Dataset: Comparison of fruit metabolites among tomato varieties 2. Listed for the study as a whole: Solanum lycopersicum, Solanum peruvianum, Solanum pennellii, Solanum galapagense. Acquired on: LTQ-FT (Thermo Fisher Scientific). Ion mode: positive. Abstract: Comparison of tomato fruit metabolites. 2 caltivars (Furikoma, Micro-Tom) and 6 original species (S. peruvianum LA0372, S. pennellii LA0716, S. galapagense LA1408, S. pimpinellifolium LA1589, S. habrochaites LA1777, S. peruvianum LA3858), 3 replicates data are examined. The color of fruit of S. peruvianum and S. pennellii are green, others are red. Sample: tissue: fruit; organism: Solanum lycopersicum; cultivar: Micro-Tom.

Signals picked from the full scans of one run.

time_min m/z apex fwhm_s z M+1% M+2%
3.58 1218.562 2.2e4 16 - - -
3.58 1114.561 1.2e4 45 - - -
3.61 1123.684 2.8e4 26 - - -
3.61 810.468 4.8e3 6 - - -
3.66 1217.568 2.8e4 55 - - -
3.66 540.948 1.3e4 23 - - -
3.66 1115.568 9.7e3 66 - - -
3.66 812.921 6.3e3 11 - - -
3.66 610.245 5.6e3 23 - - -
3.68 1101.699 6.4e4 20 - - -
3.68 267.951 4.6e4 9 - - -
3.68 1219.565 1.1e4 14 - - -
3.68 810.344 1.1e4 17 - - -
3.68 1123.642 7.9e3 20 - - -
3.68 810.971 6.0e3 19 - - -
3.71 265.954 5.1e4 33 - - -
3.71 1217.555 3.0e4 9 - - -
3.71 1139.656 1.7e4 23 1 75 -
3.71 380.033 1.6e4 12 - - -
3.71 607.268 1.4e4 37 - - -
3.71 1119.729 1.2e4 17 - - -
3.71 1361.266 9.6e3 17 - - -
3.71 570.317 5.5e3 34 - - -
3.76 376.041 5.3e4 11 - - -
3.76 1080.914 4.5e3 19 - - -
3.79 1103.728 9.4e3 16 - - -
3.79 1218.591 8.9e3 13 - - -
3.79 1114.578 7.1e3 13 2 117 -
3.81 267.952 5.5e4 16 - - -
3.81 309.005 5.0e4 14 - - -
3.81 378.031 9.6e3 84 - - -
3.81 553.253 7.4e3 33 - - -
3.84 811.388 1.4e4 13 - - -
3.84 821.411 1.0e4 14 - - -
3.84 1124.645 6.1e3 9 - - -
3.84 818.395 3.8e3 25 - - -
3.87 818.427 4.1e4 17 - - -
3.87 1124.706 1.2e4 20 - - -
3.89 376.042 5.4e4 9 - - -
3.89 829.405 1.5e4 16 - - -
